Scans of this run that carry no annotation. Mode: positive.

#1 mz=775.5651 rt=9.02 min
133.062 3
144.102 4
145.106 4
156.138 6
157.141 3
200.164 100
201.168 11
277.217 3
415.186 2
422.240 3
758.535 8
759.546 7
760.545 4
775.567 21

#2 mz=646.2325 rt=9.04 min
519.198 5
521.191 5
537.206 4
539.203 4
549.207 4
565.199 5
584.215 5
593.197 7
625.221 8
626.225 5
627.219 5
643.233 100
644.235 51
646.232 14

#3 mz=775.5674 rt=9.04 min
147.088 4
156.136 13
200.164 100
201.169 23
202.176 5
475.349 4
608.404 4
611.335 9
758.543 18
759.540 5
771.498 5
775.568 33

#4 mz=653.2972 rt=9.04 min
143.088 6
157.108 9
191.138 6
301.211 6
369.259 8
376.232 12
377.232 6
505.254 8
521.254 19
565.242 64
566.245 19
567.246 7
651.299 12
653.296 100

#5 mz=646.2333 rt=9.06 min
519.195 7
520.193 6
521.186 6
537.203 6
565.200 7
584.217 9
593.192 9
595.192 6
625.221 8
626.223 7
627.220 7
643.233 100
644.236 70
646.234 23

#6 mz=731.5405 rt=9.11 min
121.066 3
144.101 4
156.138 7
163.116 3
173.126 3
193.120 3
200.165 100
201.167 12
423.349 3
710.331 4
714.514 14
715.523 6
715.654 3
731.541 31

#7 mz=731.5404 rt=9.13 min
156.136 6
187.066 4
200.164 100
201.168 15
233.192 5
277.203 3
389.183 4
503.362 3
635.316 4
710.334 5
714.515 11
715.510 5
728.338 4
731.539 24

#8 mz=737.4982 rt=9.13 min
135.112 8
733.453 11
734.460 12
734.544 10
735.413 8
735.517 9
737.506 100

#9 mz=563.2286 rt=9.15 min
475.248 14
477.236 7
486.199 8
491.246 10
501.227 15
503.239 11
505.215 7
519.240 8
520.244 14
521.251 10
533.255 8
545.220 14
546.225 10
563.228 100

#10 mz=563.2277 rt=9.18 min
136.065 9
167.070 9
461.225 9
473.230 10
475.246 16
478.228 10
491.255 10
501.231 12
503.238 10
504.207 11
519.233 13
537.285 9
545.409 9
563.229 100

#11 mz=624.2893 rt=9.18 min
285.951 16
393.972 17
422.246 18
499.213 18
503.254 22
535.263 17
536.274 16
545.253 39
546.258 32
564.270 18
573.251 18
591.253 19
622.027 100
624.288 68

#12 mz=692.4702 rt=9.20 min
145.102 3
200.164 4
201.166 3
267.161 3
313.280 4
672.495 4
676.349 6
689.440 4
689.523 8
690.184 6
690.783 5
692.470 100

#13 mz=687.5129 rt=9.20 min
149.093 4
156.138 13
200.164 100
201.168 21
227.131 4
670.486 17
671.487 15
672.472 5
685.426 4
685.467 5
687.515 22

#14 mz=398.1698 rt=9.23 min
120.082 1
155.075 3
172.098 2
173.029 8
175.017 1
186.034 2
187.042 5
188.053 100
189.054 18
190.048 8
205.081 2
296.289 2
334.173 2

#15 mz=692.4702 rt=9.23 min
137.099 6
167.069 9
188.053 7
200.167 12
201.167 9
676.348 9
689.436 7
689.527 9
692.471 100

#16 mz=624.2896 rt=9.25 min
422.246 11
476.222 11
499.207 11
503.241 15
535.267 12
545.254 97
546.256 50
564.272 16
573.249 54
574.252 17
605.273 41
606.275 19
622.028 49
624.288 100

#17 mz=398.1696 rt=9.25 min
173.030 10
186.034 7
188.053 100
189.055 16
190.051 17
296.294 8
374.204 7
395.359 6
396.371 5
396.448 7

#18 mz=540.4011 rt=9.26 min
264.195 19
265.191 5
436.253 4
437.251 2
509.281 5
536.266 4
537.272 15
538.280 8
540.402 100

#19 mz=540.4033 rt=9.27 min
264.193 15
265.195 3
267.176 1
299.198 1
436.254 1
437.258 1
481.355 1
522.255 1
537.278 6
538.287 2
540.403 100

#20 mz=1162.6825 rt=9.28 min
264.192 2
535.275 2
540.402 32
541.404 10
542.412 2
613.242 2
643.229 6
645.269 100
645.419 1
646.272 38
647.274 10
648.280 3
649.268 1
1162.689 2

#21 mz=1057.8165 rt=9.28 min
264.193 11
265.196 1
540.403 100
541.405 38
542.408 5
543.411 2

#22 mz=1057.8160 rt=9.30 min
159.116 1
264.193 12
265.199 2
481.365 1
518.429 1
535.271 1
540.403 100
541.406 40
542.410 6
1053.674 1
1054.674 2
1055.688 2

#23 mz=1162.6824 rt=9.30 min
264.188 6
353.198 7
540.403 40
541.408 16
585.235 6
643.236 8
643.333 10
645.268 100
646.273 40
646.380 7
647.268 5
648.274 4

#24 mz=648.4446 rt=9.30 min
95.087 10
145.107 6
147.080 8
147.117 9
195.105 5
315.189 8
398.256 6
535.261 6
550.187 5
585.243 8
629.474 5
645.236 17
646.236 18
648.444 100

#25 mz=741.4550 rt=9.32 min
159.121 7
215.141 4
239.234 4
289.179 4
313.273 19
314.273 7
339.216 5
349.237 6
360.232 4
535.315 5
536.322 4
545.419 11
739.476 7
741.453 100

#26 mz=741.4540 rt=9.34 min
135.077 3
157.102 4
163.108 6
215.176 5
313.275 17
325.232 5
349.236 4
491.251 7
546.415 6
737.502 6
738.491 4
739.461 4
739.504 6
741.455 100

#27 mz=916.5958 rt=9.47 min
119.087 9
173.097 7
248.168 10
549.240 6
560.253 10
591.263 5
591.367 8
592.255 6
594.278 8
898.435 6
899.439 7
912.584 6
913.475 7
916.595 100

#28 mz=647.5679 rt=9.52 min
121.106 6
485.192 5
521.194 9
539.201 9
566.205 6
567.198 4
607.259 5
626.224 5
627.221 5
644.234 17
644.492 4
645.229 31
645.464 7
647.567 100

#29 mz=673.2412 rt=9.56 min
168.066 9
458.206 10
499.193 20
513.203 15
571.216 22
577.244 10
578.248 10
581.188 10
585.231 10
586.234 16
587.236 17
588.231 15
671.469 11
673.242 100

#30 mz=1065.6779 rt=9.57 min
285.187 6
450.235 8
549.303 7
1061.697 5
1063.621 6
1065.680 100

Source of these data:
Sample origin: Cyanobacteria
Mass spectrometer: maXis
Project: Cyanobacteria Plate 32 33 34
Keywords: cyanobacterial extracts
MassIVE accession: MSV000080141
